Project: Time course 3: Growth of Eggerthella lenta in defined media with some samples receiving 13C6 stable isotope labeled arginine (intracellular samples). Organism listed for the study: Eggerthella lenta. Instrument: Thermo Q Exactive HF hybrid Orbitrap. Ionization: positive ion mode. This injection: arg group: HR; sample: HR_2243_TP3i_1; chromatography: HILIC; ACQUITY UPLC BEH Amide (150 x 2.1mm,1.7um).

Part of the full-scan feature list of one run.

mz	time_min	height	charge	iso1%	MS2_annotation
77.039	11.62	9.7e5	1	7
116.071	11.63	1.3e6	-	-	C5H9NO2 [M+H]+
115.087	11.64	8.5e5	-	-	C5H11N2O+
72.081	11.65	9.4e5	-	-
100.076	11.67	3.1e6	-	-
77.039	11.69	9.6e5	-	-
118.065	11.72	2.4e6	-	-
95.049	11.73	7.6e5	-	-	C6H7O+
77.039	11.80	1.0e6	-	-
214.085	11.81	3.3e6	-	-
100.076	11.81	2.8e6	-	-
77.039	11.86	9.0e5	1	9
116.071	11.87	1.3e6	-	-	C5H9NO2 [M+H]+
72.081	11.87	1.0e6	-	-
72.081	11.98	9.4e5	-	-
115.087	12.00	9.8e5	-	-	C5H11N2O+
118.065	12.01	2.3e6	-	-
